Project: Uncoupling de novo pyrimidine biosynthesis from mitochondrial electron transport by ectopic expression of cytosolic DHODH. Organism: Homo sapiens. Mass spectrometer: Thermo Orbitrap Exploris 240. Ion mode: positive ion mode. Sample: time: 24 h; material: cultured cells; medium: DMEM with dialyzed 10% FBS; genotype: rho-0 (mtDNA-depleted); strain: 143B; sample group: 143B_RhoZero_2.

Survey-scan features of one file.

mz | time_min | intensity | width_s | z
346.047 | 7.84 | 5.5e5 | 16 | 1
272.172 | 7.84 | 3.6e5 | 12 | -
148.055 | 7.84 | 3.2e5 | 7 | -
148.074 | 7.84 | 2.8e5 | 6 | -
225.196 | 7.84 | 1.7e5 | 11 | -
659.139 | 7.84 | 1.6e5 | 19 | -
112.087 | 7.84 | 1.4e5 | 38 | -
212.103 | 7.84 | 1.1e5 | 7 | -
551.124 | 7.84 | 9.3e4 | 10 | -
199.169 | 7.84 | 8.7e4 | 9 | -
339.264 | 7.84 | 8.6e4 | 10 | -
122.081 | 7.84 | 8.5e4 | 11 | -
307.079 | 7.84 | 5.5e4 | 8 | -
520.182 | 7.85 | 2.4e5 | 16 | -
365.106 | 7.85 | 2.0e5 | 7 | -
226.180 | 7.85 | 1.6e5 | 13 | -
213.095 | 7.85 | 1.6e5 | 11 | -
511.064 | 7.85 | 1.3e5 | 7 | -
820.223 | 7.85 | 1.2e5 | 7 | -
336.274 | 7.85 | 1.0e5 | 15 | -
215.094 | 7.85 | 1.0e5 | 14 | -
761.589 | 7.85 | 8.8e4 | 7 | -
493.091 | 7.85 | 8.8e4 | 7 | -
119.070 | 7.85 | 7.1e4 | 9 | -
361.183 | 7.87 | 9.5e5 | 8 | 1
523.147 | 7.87 | 6.9e5 | 7 | 1
101.060 | 7.87 | 3.5e5 | 9 | -
88.047 | 7.87 | 1.2e5 | 7 | -
255.232 | 7.87 | 6.6e4 | 7 | -
148.057 | 7.88 | 7.3e5 | 7 | -
148.064 | 7.88 | 6.2e5 | 9 | -
148.056 | 7.88 | 6.0e5 | 6 | -
149.057 | 7.88 | 3.9e5 | 6 | -
545.129 | 7.88 | 3.5e5 | 7 | -
148.065 | 7.88 | 3.2e5 | 7 | -
869.841 | 7.88 | 2.1e5 | 6 | -
359.148 | 7.88 | 1.5e5 | 7 | -
529.114 | 7.88 | 1.3e5 | 5 | -
192.024 | 7.88 | 1.2e5 | 6 | -
329.174 | 7.88 | 1.1e5 | 5 | -
